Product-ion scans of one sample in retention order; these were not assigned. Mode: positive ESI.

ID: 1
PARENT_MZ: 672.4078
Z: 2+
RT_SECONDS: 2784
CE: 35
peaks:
611.1496=3,
626.0325=2,
655.2853=100,
1194.3900=2
END

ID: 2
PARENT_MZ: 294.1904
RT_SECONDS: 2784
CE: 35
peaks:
100.9511=4,
121.1127=3,
122.9940=5,
173.0579=4,
180.9520=3,
231.1178=4,
249.0490=100,
252.9974=2,
276.1631=12
END

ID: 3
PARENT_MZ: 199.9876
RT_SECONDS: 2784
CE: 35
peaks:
82.9698=4,
84.0079=2,
97.0801=3,
107.1178=2,
111.0213=3,
158.9373=100,
182.0604=6
END

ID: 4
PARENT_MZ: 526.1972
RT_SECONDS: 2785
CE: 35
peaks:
202.0945=37,
362.2794=60,
379.9091=40,
446.1995=53,
472.8586=42,
484.5296=84,
490.3162=52,
507.9767=100,
509.0079=43,
517.0576=24
END

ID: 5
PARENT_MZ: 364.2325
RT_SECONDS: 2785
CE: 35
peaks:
123.0080=54,
169.0937=27,
194.9484=39,
222.9768=33,
241.0312=49,
300.3574=41,
301.1533=98,
318.1270=29,
346.0831=100,
347.1455=30
END

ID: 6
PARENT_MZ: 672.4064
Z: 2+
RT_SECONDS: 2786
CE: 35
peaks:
544.8349=3,
566.4421=3,
588.8465=3,
611.2148=4,
655.4327=100
END

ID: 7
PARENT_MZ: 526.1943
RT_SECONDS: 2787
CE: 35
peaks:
279.2628=13,
318.9765=13,
410.7294=9,
463.3244=53,
480.2325=48,
490.0820=43,
508.3060=100,
510.9550=20,
514.5081=26,
517.8018=20
END

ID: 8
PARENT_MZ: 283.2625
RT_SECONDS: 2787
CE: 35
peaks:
94.9385=18,
108.9824=17,
121.0859=10,
123.0674=17,
135.1090=15,
149.0539=11,
241.2543=9,
247.2706=41,
265.0786=100,
267.0832=10
END

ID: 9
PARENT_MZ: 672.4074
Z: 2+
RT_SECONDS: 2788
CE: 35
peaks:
545.0099=3,
589.1213=3,
611.1909=4,
619.8422=5,
641.7375=4,
654.7554=4,
655.5056=100
END

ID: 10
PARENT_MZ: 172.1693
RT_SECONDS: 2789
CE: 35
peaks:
89.0515=3,
90.0043=2,
115.9155=6,
129.8543=3,
130.8923=15,
155.1384=100
END

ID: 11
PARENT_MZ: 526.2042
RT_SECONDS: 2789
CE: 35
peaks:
173.9038=100,
293.1858=57,
340.2650=95,
343.3057=48,
412.1820=43,
464.3167=64,
467.5161=93,
479.9708=65,
502.9533=46,
507.2339=44
END

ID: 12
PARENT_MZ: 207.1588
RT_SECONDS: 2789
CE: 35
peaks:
88.9717=25,
100.9571=3,
106.9955=3,
132.9641=54,
144.9903=32,
150.9574=100,
165.0118=2,
165.9604=2,
179.0773=2,
189.1440=7
END

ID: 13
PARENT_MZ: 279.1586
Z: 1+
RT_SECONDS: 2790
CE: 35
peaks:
95.1005=3,
148.9606=26,
165.1415=3,
166.9290=8,
200.9784=3,
204.8611=100,
237.2529=5,
237.9442=7,
250.1156=3,
261.2007=30
END

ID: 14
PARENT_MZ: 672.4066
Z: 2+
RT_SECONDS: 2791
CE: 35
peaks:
610.6700=3,
611.4334=2,
619.7347=2,
655.4044=100
END

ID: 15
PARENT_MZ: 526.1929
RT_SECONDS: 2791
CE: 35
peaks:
211.2156=27,
328.1611=22,
372.2843=58,
405.9002=19,
470.1254=29,
479.8712=19,
483.1042=44,
506.4050=74,
508.1380=100,
510.7401=28
END

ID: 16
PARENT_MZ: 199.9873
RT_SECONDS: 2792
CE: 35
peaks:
82.9736=3,
83.9694=2,
97.0509=3,
111.0749=2,
158.8980=100,
182.1711=6
END

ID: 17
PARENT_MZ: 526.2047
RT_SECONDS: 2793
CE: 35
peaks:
193.9545=29,
252.3142=23,
463.2586=43,
467.5113=71,
479.8338=57,
492.0048=45,
501.7158=21,
508.1744=79,
509.1561=100,
516.7679=71
END

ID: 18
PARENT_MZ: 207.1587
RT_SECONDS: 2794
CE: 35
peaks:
88.9587=20,
133.0225=53,
145.0580=35,
151.0411=100,
160.9848=2,
189.1353=7
END

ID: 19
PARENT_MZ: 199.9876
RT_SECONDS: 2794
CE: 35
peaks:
82.9935=4,
96.9786=3,
98.0220=2,
110.9522=3,
112.0974=4,
122.0491=2,
158.9380=100,
164.1099=3,
181.2081=3,
182.0477=8
END

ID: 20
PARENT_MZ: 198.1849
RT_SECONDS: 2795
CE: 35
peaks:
68.8868=42,
80.9538=48,
83.0247=100,
92.9595=53,
95.0136=56,
96.9976=93,
100.0143=36,
106.9429=55,
114.0390=29,
120.9596=62
END

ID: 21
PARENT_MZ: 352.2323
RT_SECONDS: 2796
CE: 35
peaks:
113.1365=14,
123.1037=19,
131.1407=14,
136.9827=12,
159.1768=8,
179.0472=11,
237.2334=8,
278.2567=11,
334.2042=100,
335.0699=18
END

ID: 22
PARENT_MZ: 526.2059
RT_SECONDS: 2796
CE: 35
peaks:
247.1161=6,
354.3925=15,
398.8996=23,
433.1182=54,
462.3700=10,
466.9867=10,
483.1791=32,
497.3788=11,
502.4255=33,
508.0657=100
END

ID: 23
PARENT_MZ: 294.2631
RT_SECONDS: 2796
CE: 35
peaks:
100.9902=4,
123.0057=5,
172.9581=3,
181.0555=3,
230.2678=6,
230.9138=8,
249.0224=100,
253.0016=6,
276.0606=15,
277.0042=4
END

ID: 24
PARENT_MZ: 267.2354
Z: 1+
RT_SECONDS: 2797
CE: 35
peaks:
95.0314=13,
109.0078=26,
136.9136=13,
149.0673=14,
168.9788=15,
209.0857=48,
231.0670=21,
234.8558=24,
249.1149=100,
250.0827=33
END

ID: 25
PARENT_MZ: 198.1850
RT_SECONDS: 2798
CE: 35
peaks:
68.9638=47,
80.9729=48,
82.9158=100,
92.9929=42,
94.9360=42,
97.0114=96,
99.9841=29,
106.9576=52,
111.0229=39,
120.9891=49
END

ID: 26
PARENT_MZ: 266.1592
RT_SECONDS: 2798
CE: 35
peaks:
99.8961=8,
100.9922=6,
123.0962=7,
135.0941=10,
178.0121=6,
220.2046=6,
224.9578=8,
248.2494=82,
249.0455=100,
250.9747=39
END

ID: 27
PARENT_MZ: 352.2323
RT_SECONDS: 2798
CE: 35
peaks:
111.0144=14,
112.9045=9,
122.9862=28,
130.9537=20,
215.0173=7,
289.2839=15,
294.1981=8,
310.7874=9,
334.2051=100,
335.2244=24
END

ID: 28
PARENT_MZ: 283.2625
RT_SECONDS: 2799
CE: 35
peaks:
81.0005=11,
94.9194=22,
109.0708=18,
121.0262=13,
134.9880=21,
148.9391=19,
164.9617=13,
177.0638=12,
247.2118=46,
265.2220=100
END

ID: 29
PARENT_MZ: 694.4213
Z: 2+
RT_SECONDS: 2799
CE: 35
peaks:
295.3089=2,
434.0540=2,
456.9512=3,
558.2259=3,
580.3187=4,
641.4722=5,
658.8248=2,
677.2726=100
END

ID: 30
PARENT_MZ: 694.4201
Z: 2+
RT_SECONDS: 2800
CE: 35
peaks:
395.1392=2,
432.4427=2,
580.3252=2,
623.9970=2,
633.0743=5,
641.6658=3,
655.3092=6,
663.9713=5,
677.2872=100,
1238.3759=3
END

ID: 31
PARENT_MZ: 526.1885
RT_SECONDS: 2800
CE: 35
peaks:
377.3695=35,
418.4730=19,
451.4592=30,
463.3892=100,
470.8043=32,
471.8301=45,
480.4941=21,
482.8182=75,
506.1458=29,
508.3458=54
END

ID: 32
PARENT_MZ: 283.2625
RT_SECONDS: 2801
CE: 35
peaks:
95.0223=23,
109.0758=12,
120.9583=9,
123.0434=8,
135.0695=18,
149.1270=14,
169.0315=9,
239.0751=6,
247.2976=44,
265.1899=100
END

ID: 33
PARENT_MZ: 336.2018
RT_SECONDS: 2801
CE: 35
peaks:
115.0119=29,
123.0422=100,
169.0369=24,
276.1112=13,
290.0392=23,
291.0094=57,
301.0403=25,
318.0952=73,
319.0738=46,
327.1721=13
END

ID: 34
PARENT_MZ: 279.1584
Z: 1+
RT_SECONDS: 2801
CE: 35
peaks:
148.8993=33,
166.9473=6,
201.0975=5,
204.0985=11,
204.8774=100,
221.2274=11,
237.8084=6,
243.2914=7,
250.9980=7,
261.1291=24
END

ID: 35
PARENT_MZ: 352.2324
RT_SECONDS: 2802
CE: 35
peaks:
112.9892=17,
122.9381=7,
179.0543=12,
229.7543=7,
254.9274=14,
288.3033=18,
289.0561=39,
306.9121=8,
310.9373=8,
334.1788=100
END

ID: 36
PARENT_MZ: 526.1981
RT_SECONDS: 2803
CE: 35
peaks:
191.0467=90,
254.9072=49,
298.3136=70,
417.9717=48,
424.8272=100,
438.3218=71,
480.2568=40,
481.6899=77,
508.2319=35,
508.9425=61
END

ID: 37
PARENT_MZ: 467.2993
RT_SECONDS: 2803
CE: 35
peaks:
265.1202=5,
295.7365=4,
325.0297=3,
420.9458=3,
425.6789=3,
436.8468=9,
449.1082=11,
450.2010=87,
451.1813=4,
458.7074=100
END

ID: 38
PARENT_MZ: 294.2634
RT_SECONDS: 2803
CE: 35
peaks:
100.9185=5,
121.0952=4,
123.0593=4,
173.0475=2,
230.8426=14,
249.0477=100,
252.7559=3,
276.3525=13,
277.2104=3
END

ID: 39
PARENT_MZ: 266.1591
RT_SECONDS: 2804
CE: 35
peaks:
96.9810=3,
108.9991=7,
181.2093=9,
185.8866=5,
220.1459=7,
224.8731=8,
231.0901=13,
248.2129=48,
249.0667=100,
250.9883=22
END

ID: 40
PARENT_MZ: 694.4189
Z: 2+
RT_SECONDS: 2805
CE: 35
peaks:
453.8874=2,
632.9473=5,
677.4360=100,
748.6007=3,
1044.4247=2
END

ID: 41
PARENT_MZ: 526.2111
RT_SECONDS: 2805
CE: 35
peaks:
309.3870=12,
351.8574=10,
403.3860=21,
430.3026=27,
453.4725=17,
468.0046=13,
485.0504=23,
485.9865=16,
498.0527=10,
507.8646=100
END

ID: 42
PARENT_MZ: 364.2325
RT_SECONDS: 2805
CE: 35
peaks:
115.1203=35,
123.0072=73,
125.0051=17,
141.1036=21,
169.0583=51,
240.9028=29,
251.2387=18,
301.0232=100,
315.0996=22,
346.2187=68
END

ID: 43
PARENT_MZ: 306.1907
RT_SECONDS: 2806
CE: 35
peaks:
169.0663=29,
229.0613=18,
242.2115=23,
243.1684=47,
246.0283=30,
260.1117=30,
264.9263=21,
270.9344=36,
288.1534=99,
289.0809=100
END

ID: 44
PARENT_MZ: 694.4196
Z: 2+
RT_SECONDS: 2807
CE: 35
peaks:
500.9515=3,
567.0805=3,
588.5969=3,
589.2346=3,
632.9824=8,
655.1734=6,
664.1992=4,
677.2577=100,
677.9651=34,
1194.5804=3
END

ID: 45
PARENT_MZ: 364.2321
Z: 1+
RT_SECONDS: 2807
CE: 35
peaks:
114.9051=23,
122.9870=48,
124.9945=17,
169.1112=26,
195.1378=30,
241.0666=37,
251.0541=21,
300.8680=51,
319.0630=18,
346.1123=100
END

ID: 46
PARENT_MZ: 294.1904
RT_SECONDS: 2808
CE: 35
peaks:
101.0105=8,
123.0545=7,
173.0237=2,
180.8378=2,
230.2810=6,
230.9269=17,
249.0938=100,
276.0142=14,
277.0437=6
END

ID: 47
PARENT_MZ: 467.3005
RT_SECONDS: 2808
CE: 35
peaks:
139.0563=4,
176.9030=4,
201.9061=3,
338.8260=4,
361.6960=5,
414.7158=7,
431.6629=3,
448.8244=4,
450.1435=80,
458.7326=100
END

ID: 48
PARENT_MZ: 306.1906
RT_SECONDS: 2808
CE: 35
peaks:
186.9545=18,
228.8950=14,
243.0028=41,
260.2106=19,
261.0875=19,
264.8542=20,
270.9187=14,
274.9121=12,
287.9891=45,
288.9298=100
END

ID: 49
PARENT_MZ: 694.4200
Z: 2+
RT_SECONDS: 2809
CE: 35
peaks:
567.0060=5,
610.6404=4,
624.0616=3,
633.6701=2,
668.3084=2,
677.4305=100
END

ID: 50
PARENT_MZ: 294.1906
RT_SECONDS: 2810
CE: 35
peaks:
100.9596=4,
120.9565=2,
123.0540=7,
180.9119=3,
249.1282=100,
252.9540=2,
258.1780=3,
259.0840=3,
276.1442=17,
277.1017=4
END

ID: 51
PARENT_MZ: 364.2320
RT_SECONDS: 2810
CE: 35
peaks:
115.1454=33,
122.9239=45,
165.1821=29,
169.0275=33,
240.9095=23,
251.0562=39,
301.0911=62,
318.8781=20,
346.1290=100,
347.0172=20
END

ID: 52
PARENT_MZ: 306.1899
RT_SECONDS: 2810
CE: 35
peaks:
145.0798=14,
186.9098=30,
243.1155=39,
246.2863=33,
257.1725=13,
260.9349=25,
264.8984=15,
271.0973=19,
288.3173=81,
289.0591=100
END

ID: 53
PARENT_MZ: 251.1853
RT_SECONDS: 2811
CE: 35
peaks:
116.8808=100,
135.0016=12,
145.0281=4,
163.0441=5,
173.0806=5,
175.0275=77,
192.9012=24,
195.1412=8,
209.1999=19,
233.0137=76
END

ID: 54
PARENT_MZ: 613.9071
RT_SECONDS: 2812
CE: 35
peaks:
268.2804=73,
352.2325=30,
425.3315=52,
535.8537=35,
595.4843=74,
596.2361=64,
602.5018=100
END

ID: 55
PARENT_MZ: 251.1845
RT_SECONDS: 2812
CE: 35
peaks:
116.9392=100,
134.9583=12,
174.8406=90,
193.0779=30,
195.0451=7,
205.0325=10,
208.8283=8,
215.0831=7,
223.0060=12,
233.0859=81
END

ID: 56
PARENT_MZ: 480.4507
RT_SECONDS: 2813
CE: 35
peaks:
223.0819=58,
329.9063=78,
367.0059=41,
385.3140=47,
423.3423=31,
433.9304=46,
435.2443=100,
436.9626=56,
439.3424=34,
465.7845=51
END

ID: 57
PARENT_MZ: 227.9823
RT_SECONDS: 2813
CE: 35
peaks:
169.0416=3,
186.9029=100,
209.2650=9,
210.1004=9,
211.0048=7
END

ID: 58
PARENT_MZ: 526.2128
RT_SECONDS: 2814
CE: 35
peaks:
176.9386=16,
311.1571=29,
342.1656=34,
408.0098=18,
443.9495=16,
464.0914=22,
502.6830=22,
507.8203=100,
509.1424=25,
516.8326=48
END

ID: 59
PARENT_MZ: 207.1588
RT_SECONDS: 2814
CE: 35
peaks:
88.9815=19,
100.9695=3,
107.0563=3,
132.9665=44,
145.0070=31,
151.0489=100,
189.0655=9
END

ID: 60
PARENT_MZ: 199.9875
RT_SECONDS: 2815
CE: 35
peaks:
68.9992=2,
82.9503=2,
97.0450=3,
111.1055=4,
158.9405=100,
182.1259=4
END

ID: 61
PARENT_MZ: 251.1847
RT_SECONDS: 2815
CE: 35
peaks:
115.0432=8,
116.9747=98,
135.0094=16,
174.9361=100,
193.0218=29,
205.0564=7,
209.0238=9,
210.0350=9,
215.0541=6,
233.1173=51
END

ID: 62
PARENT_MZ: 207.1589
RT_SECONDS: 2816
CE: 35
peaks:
88.9535=16,
106.9848=3,
119.0438=2,
133.0194=45,
145.0213=28,
151.0151=100,
166.0461=2,
189.0754=5
END

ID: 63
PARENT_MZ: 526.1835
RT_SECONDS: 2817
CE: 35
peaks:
311.8530=42,
333.2363=24,
336.3538=28,
410.3547=40,
439.4992=21,
483.3415=64,
484.4396=51,
488.6778=24,
507.8478=100,
517.0413=84
END

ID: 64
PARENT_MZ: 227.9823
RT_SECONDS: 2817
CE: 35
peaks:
169.0480=6,
182.0393=4,
186.8426=100,
191.0942=3,
209.1533=10,
210.1257=14,
211.0379=3
END

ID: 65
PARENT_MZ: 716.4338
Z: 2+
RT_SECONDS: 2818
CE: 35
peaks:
593.8387=2,
632.8124=3,
655.3576=4,
677.2632=4,
685.7983=3,
699.4451=100,
700.3940=3
END

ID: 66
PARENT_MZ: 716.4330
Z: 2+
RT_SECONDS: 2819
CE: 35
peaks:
448.4951=4,
558.2274=4,
617.9874=5,
632.9570=3,
654.7258=4,
655.4910=4,
663.8322=5,
677.2119=4,
685.6790=4,
699.3260=100
END

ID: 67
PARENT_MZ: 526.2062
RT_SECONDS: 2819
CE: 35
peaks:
428.0993=51,
428.8987=38,
438.2598=32,
454.1915=45,
479.8521=61,
484.2790=43,
490.3172=100,
499.8481=97,
500.7317=33,
508.2909=78
END

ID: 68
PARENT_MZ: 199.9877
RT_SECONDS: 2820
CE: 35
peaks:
82.9099=2,
96.9737=2,
97.9146=3,
111.0778=2,
112.1097=4,
158.8642=100,
181.1204=3,
182.0669=3
END

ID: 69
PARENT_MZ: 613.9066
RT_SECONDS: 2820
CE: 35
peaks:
355.0175=8,
471.1182=8,
511.5786=6,
577.9924=10,
586.2502=19,
595.7498=100
END

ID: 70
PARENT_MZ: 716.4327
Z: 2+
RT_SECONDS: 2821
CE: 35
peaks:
522.8419=2,
610.9818=2,
646.4062=2,
654.5948=2,
655.4541=2,
663.7763=2,
685.8729=5,
699.1749=100,
707.9263=4
END

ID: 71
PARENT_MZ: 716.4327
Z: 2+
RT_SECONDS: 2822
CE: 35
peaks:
522.7763=2,
632.8557=4,
646.5661=5,
655.2689=6,
655.9500=2,
663.9885=3,
677.4409=3,
686.0157=4,
689.9802=3,
699.4327=100
END

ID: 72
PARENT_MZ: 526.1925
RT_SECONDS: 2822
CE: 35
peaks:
280.1232=34,
429.0618=39,
444.0417=37,
451.7145=45,
453.4222=100,
466.0376=36,
484.9744=87,
508.1740=84,
509.0384=74,
517.3968=53
END

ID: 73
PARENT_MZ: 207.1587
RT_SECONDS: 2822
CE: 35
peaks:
88.9938=23,
133.0600=47,
144.9766=33,
150.9864=100,
166.0437=3,
179.1144=4,
189.0509=9
END

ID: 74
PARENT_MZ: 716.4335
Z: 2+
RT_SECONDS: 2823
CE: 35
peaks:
566.6600=3,
602.3065=3,
610.5789=3,
632.9586=4,
637.2648=3,
655.5303=4,
677.2040=5,
685.7452=4,
699.2696=100,
1018.0827=3
END

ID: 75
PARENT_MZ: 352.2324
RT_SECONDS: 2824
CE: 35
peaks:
110.9864=9,
122.9019=22,
131.0343=18,
170.8531=8,
254.9088=14,
288.8127=39,
307.0968=15,
316.2880=8,
329.8372=25,
334.1834=100
END

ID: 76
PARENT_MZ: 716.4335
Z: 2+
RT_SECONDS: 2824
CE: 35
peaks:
632.7239=3,
655.1794=4,
663.8447=4,
676.9569=3,
686.1201=5,
699.4260=100
END

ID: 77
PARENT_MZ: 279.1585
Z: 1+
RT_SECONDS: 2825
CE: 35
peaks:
148.9933=25,
166.8319=7,
202.8233=5,
203.8423=7,
204.8279=100,
214.9257=5,
221.0453=8,
233.1195=6,
243.1049=11,
261.1222=24
END

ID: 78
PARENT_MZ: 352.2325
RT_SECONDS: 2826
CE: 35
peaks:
123.0607=9,
130.9860=14,
141.1772=12,
179.0685=9,
214.9868=17,
236.9533=8,
278.0799=15,
316.2340=13,
334.2939=100,
335.2938=19
END

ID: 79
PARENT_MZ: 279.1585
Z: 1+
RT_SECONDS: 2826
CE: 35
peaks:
147.1037=5,
149.0081=33,
166.9090=10,
204.9540=100,
221.1018=9,
223.0035=5,
235.1891=7,
237.9928=6,
243.1883=9,
261.2010=28
END

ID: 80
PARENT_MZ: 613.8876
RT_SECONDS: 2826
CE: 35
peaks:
265.1865=56,
351.2205=71,
466.1703=30,
569.4138=79,
581.5792=27,
595.1295=50,
596.3168=100,
597.6169=22
END

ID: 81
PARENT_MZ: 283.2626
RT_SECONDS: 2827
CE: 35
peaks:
95.0177=18,
109.0429=16,
121.1049=7,
135.0627=18,
149.0992=14,
151.1955=6,
163.2007=11,
247.2363=27,
265.1484=100,
267.0351=6
END

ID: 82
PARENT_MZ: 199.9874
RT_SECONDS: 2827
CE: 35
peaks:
97.0350=2,
98.0051=3,
100.0327=2,
158.9199=100,
181.1946=2,
182.1046=4
END

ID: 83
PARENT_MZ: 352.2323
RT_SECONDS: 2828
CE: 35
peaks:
111.0252=8,
130.9292=13,
188.8988=13,
215.0338=10,
237.1284=12,
254.9037=15,
288.8857=30,
333.7414=31,
334.3867=100,
335.2115=8
END

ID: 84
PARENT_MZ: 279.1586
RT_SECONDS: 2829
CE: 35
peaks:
149.0081=20,
167.0221=8,
201.0275=5,
204.8331=100,
221.1884=10,
222.8387=7,
237.9788=5,
243.2610=8,
250.9659=6,
261.0904=18
END

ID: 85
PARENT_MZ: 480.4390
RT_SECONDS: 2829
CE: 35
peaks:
204.2173=17,
242.9316=37,
286.9126=24,
403.1386=19,
420.4503=17,
423.3312=33,
428.0490=24,
434.1867=18,
462.0702=100,
463.2676=39
END

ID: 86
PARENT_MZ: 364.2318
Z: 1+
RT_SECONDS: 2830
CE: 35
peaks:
109.0586=16,
115.0694=23,
122.9447=61,
140.9655=20,
169.0710=31,
251.1258=19,
301.0386=37,
319.0753=24,
346.1351=100,
347.3316=16
END

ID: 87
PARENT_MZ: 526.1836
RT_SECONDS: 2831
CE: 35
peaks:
283.8815=27,
427.3918=100,
461.1388=28,
463.5604=38,
467.9012=33,
490.2935=42,
508.0375=67,
508.9962=22,
515.6827=31,
516.6528=98
END

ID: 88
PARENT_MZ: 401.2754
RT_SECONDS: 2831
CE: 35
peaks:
171.1757=9,
210.1142=3,
214.1151=61,
298.9553=4,
303.2440=3,
341.2796=100,
355.3846=4,
360.2118=4,
365.6816=6,
383.1354=24
END

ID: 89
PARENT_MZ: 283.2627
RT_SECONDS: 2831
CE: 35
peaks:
94.9673=21,
108.9983=16,
123.0758=10,
135.1150=17,
165.1192=8,
177.0684=14,
208.9544=8,
247.2751=47,
265.2198=100,
266.9960=8
END

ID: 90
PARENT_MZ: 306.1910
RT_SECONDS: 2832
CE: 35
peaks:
169.0875=7,
186.9635=11,
214.8989=5,
243.0475=26,
246.1609=100,
260.2895=10,
264.9958=20,
288.2516=26,
288.9939=63,
294.8839=5
END

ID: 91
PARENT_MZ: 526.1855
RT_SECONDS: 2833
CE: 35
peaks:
304.1145=22,
382.3148=49,
422.2921=48,
480.5011=39,
485.0429=22,
490.1708=100,
501.5174=15,
508.5012=14,
517.4036=93,
518.0505=29
END

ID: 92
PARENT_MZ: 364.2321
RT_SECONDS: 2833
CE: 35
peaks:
115.0903=30,
122.9833=44,
124.9687=14,
169.0374=29,
223.2358=19,
240.8218=18,
251.0291=37,
260.8998=36,
301.0096=18,
346.1469=100
END

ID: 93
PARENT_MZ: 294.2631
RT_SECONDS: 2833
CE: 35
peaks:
100.9397=4,
202.8476=3,
230.2145=3,
230.8884=9,
247.9871=5,
249.0831=100,
253.0308=9,
258.7654=8,
276.0661=10
END

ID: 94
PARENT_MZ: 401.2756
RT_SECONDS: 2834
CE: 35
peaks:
171.1512=12,
209.0788=3,
214.1158=36,
234.9374=3,
336.8942=4,
341.2307=100,
343.4194=3,
360.1250=9,
383.1712=13,
386.2372=3
END

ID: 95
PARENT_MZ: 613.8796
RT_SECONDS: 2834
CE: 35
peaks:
286.2235=39,
425.0522=38,
543.2684=34,
553.7881=24,
565.0635=51,
568.2093=40,
576.0894=31,
594.6042=84,
596.4769=100,
597.2325=37
END

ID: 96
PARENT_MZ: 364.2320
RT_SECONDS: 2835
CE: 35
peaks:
115.0008=40,
122.9374=29,
169.0147=52,
251.1263=20,
261.0206=16,
276.0604=16,
283.0313=29,
301.2501=57,
346.0872=100,
347.0337=48
END

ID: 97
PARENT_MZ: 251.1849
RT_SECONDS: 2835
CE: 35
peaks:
100.8614=5,
115.0427=11,
116.8553=100,
123.0679=5,
134.9661=14,
175.0932=71,
193.0609=24,
204.9014=6,
209.0083=9,
233.0118=59
END

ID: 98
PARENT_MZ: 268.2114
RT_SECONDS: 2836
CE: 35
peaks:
210.0755=9,
212.2527=18,
221.8000=8,
223.1786=18,
225.7721=8,
226.9055=47,
240.0601=8,
250.1371=100,
251.1680=43,
251.8444=8
END

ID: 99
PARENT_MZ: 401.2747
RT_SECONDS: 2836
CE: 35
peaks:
154.1422=12,
171.2213=22,
214.1560=46,
341.2050=100,
354.9074=7,
363.3604=6,
380.7369=8,
383.1075=28,
384.3494=17,
386.0110=6
END

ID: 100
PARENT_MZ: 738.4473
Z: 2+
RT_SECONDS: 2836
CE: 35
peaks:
588.5526=5,
677.2866=5,
685.8847=7,
699.3096=11,
707.8457=9,
714.3270=9,
720.6133=13,
721.3785=100,
1176.9534=4,
1220.4039=4
END

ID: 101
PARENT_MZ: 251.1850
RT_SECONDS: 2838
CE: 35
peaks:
115.0671=9,
116.9167=100,
134.9366=18,
174.9501=85,
193.0759=27,
195.2136=7,
209.0395=5,
209.8665=5,
218.9380=5,
233.0365=59
END

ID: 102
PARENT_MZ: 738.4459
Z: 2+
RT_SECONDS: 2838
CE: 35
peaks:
557.3393=3,
580.0348=5,
668.0648=9,
676.8598=8,
685.8855=6,
699.5748=3,
707.6841=10,
720.6700=38,
721.3872=100,
1194.7192=4
END

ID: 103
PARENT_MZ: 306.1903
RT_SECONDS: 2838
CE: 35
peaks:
229.0638=15,
243.0341=40,
246.1555=100,
260.1328=22,
260.8905=28,
264.9558=23,
270.0376=10,
270.9823=19,
287.9611=46,
288.8836=94
END

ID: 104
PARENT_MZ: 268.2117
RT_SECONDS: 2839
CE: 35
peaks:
94.9133=12,
120.0165=9,
208.8519=11,
212.1601=30,
224.2059=9,
226.9426=64,
250.0927=100,
251.1710=61,
252.2735=30,
253.1203=11
END

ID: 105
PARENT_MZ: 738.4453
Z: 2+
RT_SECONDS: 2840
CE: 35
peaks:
371.1383=2,
544.6396=2,
580.2919=5,
588.6762=3,
676.7117=5,
677.5450=2,
685.8762=6,
699.1518=6,
700.9846=3,
721.3231=100
END

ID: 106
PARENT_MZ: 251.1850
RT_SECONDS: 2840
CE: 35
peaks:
100.9967=5,
114.9507=14,
116.9474=100,
134.9888=13,
175.0137=65,
193.0849=19,
195.0602=5,
205.0940=10,
210.0555=5,
233.1021=55
END

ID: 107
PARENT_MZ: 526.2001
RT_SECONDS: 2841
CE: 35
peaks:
275.0688=25,
302.0093=40,
428.8544=22,
455.9970=17,
457.0651=18,
465.3857=23,
480.3780=76,
497.4593=26,
508.3243=100,
509.3367=32
END

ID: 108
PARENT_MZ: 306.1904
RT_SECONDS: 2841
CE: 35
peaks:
186.9085=21,
228.8454=10,
243.1223=41,
246.0853=47,
260.1620=12,
261.0243=27,
265.0477=21,
271.1179=16,
288.0422=25,
288.9904=100
END

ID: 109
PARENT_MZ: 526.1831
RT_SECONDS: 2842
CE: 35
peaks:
209.9190=32,
223.1613=60,
346.0397=25,
479.7430=87,
482.9090=71,
484.6890=52,
487.0374=32,
507.8000=67,
508.4808=100,
509.2960=27
END

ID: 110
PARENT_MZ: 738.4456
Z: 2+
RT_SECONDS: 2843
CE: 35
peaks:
447.0275=5,
588.9858=5,
655.2634=5,
677.1511=14,
698.5889=5,
708.0954=5,
720.5844=10,
721.1971=100,
721.8934=74,
1238.8281=6
END

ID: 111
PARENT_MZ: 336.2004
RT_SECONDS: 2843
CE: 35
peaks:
115.0333=17,
123.0736=67,
169.0186=31,
201.0214=15,
215.1605=13,
251.1691=14,
290.0061=19,
291.0002=36,
318.1974=100,
318.9654=71
END

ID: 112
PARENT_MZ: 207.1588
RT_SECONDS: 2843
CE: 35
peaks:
89.0205=22,
100.8861=2,
106.9760=2,
133.0583=49,
144.9678=32,
151.0405=100,
165.9729=4,
179.0903=2,
188.9916=7
END

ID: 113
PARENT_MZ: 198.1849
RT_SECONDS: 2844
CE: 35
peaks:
68.9817=37,
81.0423=51,
82.9192=100,
92.9170=40,
95.0421=50,
96.9476=94,
106.9423=54,
111.0445=33,
113.9573=33,
121.0358=58
END

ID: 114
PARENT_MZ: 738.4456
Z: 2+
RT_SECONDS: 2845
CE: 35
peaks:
238.9882=3,
566.9799=6,
632.7974=4,
676.7307=9,
712.0075=3,
721.4215=100,
729.7261=3,
1150.6448=2,
1239.1290=3,
1282.5892=4
END

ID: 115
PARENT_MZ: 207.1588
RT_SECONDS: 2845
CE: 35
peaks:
88.9132=18,
133.0300=51,
145.0002=36,
149.1691=2,
151.0237=100,
165.9745=2,
189.1057=8
END

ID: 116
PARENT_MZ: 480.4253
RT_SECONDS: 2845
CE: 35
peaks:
164.9679=19,
263.0789=25,
358.1041=30,
373.0615=24,
381.9348=32,
419.4202=20,
423.2839=28,
445.0204=65,
462.2110=100,
463.0856=24
END

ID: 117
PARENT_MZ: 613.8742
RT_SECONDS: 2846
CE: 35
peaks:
355.2014=98,
357.9432=50,
483.0182=38,
553.4054=34,
568.0988=28,
595.8068=100,
596.4999=57
END

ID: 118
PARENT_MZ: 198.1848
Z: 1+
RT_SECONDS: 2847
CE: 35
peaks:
69.0044=39,
80.9263=44,
82.9756=100,
92.9630=41,
95.0459=50,
97.0462=94,
100.0227=32,
107.0670=49,
111.0586=37,
121.0660=39
END

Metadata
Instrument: LTQ-FT (Thermo Fisher Scientific)
This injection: blank injection
Dataset: LC-MS analysis of parsley
